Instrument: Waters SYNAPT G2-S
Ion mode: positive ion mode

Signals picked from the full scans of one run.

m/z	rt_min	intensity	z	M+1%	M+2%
203.128	12.10	2.2e2	-	-	-
178.134	12.18	4.8e2	-	-	-
195.123	12.18	4.6e2	-	-	-
280.095	12.18	4.0e2	-	-	-
347.130	12.18	3.6e2	-	-	-
175.097	12.18	3.5e2	-	-	-
232.169	12.18	3.1e2	-	-	-
356.193	12.18	2.6e2	-	-	-
489.193	12.18	2.5e2	-	-	-
110.060	12.18	2.3e2	-	-	-
177.138	12.18	1.7e2	-	-	-
707.126	12.23	1.1e3	-	-	-
313.164	12.23	4.1e2	-	-	-
350.254	12.23	3.9e2	-	-	-
307.189	12.23	3.4e2	-	-	-
389.094	12.23	3.3e2	-	-	-
317.136	12.23	2.7e2	-	-	-
155.119	12.23	2.5e2	-	-	-
316.180	12.23	2.4e2	-	-	-
682.793	12.23	2.4e2	-	-	-
182.191	12.23	2.3e2	-	-	-
706.129	12.31	1.2e3	-	-	-
705.127	12.31	1.2e3	-	-	-
245.099	12.31	1.2e3	-	-	-
233.078	12.31	8.5e2	-	-	-
220.112	12.31	4.6e2	-	-	-
333.334	12.31	4.1e2	-	-	-
786.824	12.31	4.0e2	-	-	-
245.134	12.31	4.0e2	-	-	-
371.127	12.31	3.0e2	-	-	-
352.099	12.31	2.5e2	-	-	-
758.218	12.31	2.2e2	-	-	-
241.103	12.31	2.1e2	-	-	-
536.794	12.31	2.0e2	-	-	-
282.279	12.31	1.7e2	-	-	-
301.162	12.37	9.1e2	-	-	-
167.090	12.37	4.6e2	-	-	-
283.224	12.37	3.9e2	-	-	-
179.118	12.37	3.5e2	-	-	-
488.869	12.37	3.0e2	-	-	-
188.118	12.37	2.6e2	-	-	-
191.118	12.37	2.6e2	-	-	-
345.189	12.37	2.5e2	-	-	-
153.065	12.37	2.0e2	-	-	-
375.213	12.43	1.3e3	-	-	-
259.115	12.43	3.9e2	-	-	-
251.125	12.43	3.5e2	-	-	-
289.067	12.43	3.4e2	-	-	-
277.105	12.43	3.3e2	-	-	-
141.983	12.43	3.0e2	-	-	-
138.103	12.51	1.2e3	-	-	-
255.121	12.51	5.6e2	-	-	-
329.191	12.51	3.8e2	-	-	-
274.098	12.51	2.3e2	-	-	-
123.092	12.56	1.5e3	-	-	-
163.098	12.56	9.0e2	-	-	-
125.090	12.56	9.0e2	-	-	-
164.119	12.56	4.8e2	-	-	-
114.092	12.56	4.6e2	-	-	-
202.136	12.56	3.8e2	-	-	-
135.092	12.56	3.7e2	-	-	-
151.098	12.56	3.6e2	-	-	-
147.092	12.56	3.5e2	-	-	-
656.790	12.56	3.4e2	-	-	-
192.113	12.56	3.3e2	-	-	-
137.071	12.56	3.1e2	-	-	-
172.152	12.56	2.9e2	-	-	-
227.124	12.56	2.1e2	-	-	-
308.206	12.56	2.0e2	-	-	-
663.452	12.64	2.1e3	-	-	-
176.118	12.64	6.8e2	-	-	-
103.076	12.64	4.4e2	-	-	-
167.080	12.64	4.1e2	-	-	-
245.137	12.64	4.1e2	-	-	-
172.112	12.64	3.4e2	-	-	-
152.021	12.64	2.6e2	-	-	-
124.075	12.64	2.3e2	-	-	-
312.258	12.64	2.2e2	-	-	-
721.499	12.64	2.0e2	-	-	-
332.330	12.70	1.0e3	-	-	-
139.087	12.70	6.4e2	-	-	-
175.085	12.70	2.1e2	-	-	-
672.766	12.70	2.1e2	-	-	-
172.098	12.70	2.1e2	-	-	-
206.140	12.70	2.0e2	-	-	-
273.094	12.78	1.6e3	-	-	-
354.284	12.78	8.7e2	-	-	-
285.203	12.78	7.1e2	-	-	-
108.081	12.78	6.4e2	-	-	-
175.132	12.78	6.4e2	-	-	-
151.086	12.78	4.5e2	-	-	-
360.361	12.78	3.9e2	-	-	-
702.865	12.78	3.5e2	-	-	-
141.103	12.78	2.6e2	-	-	-
287.148	12.78	2.4e2	-	-	-
210.085	12.78	2.2e2	-	-	-
339.155	12.78	2.1e2	-	-	-
299.184	12.78	2.1e2	-	-	-
406.176	12.78	1.8e2	-	-	-
165.102	12.83	4.7e2	-	-	-
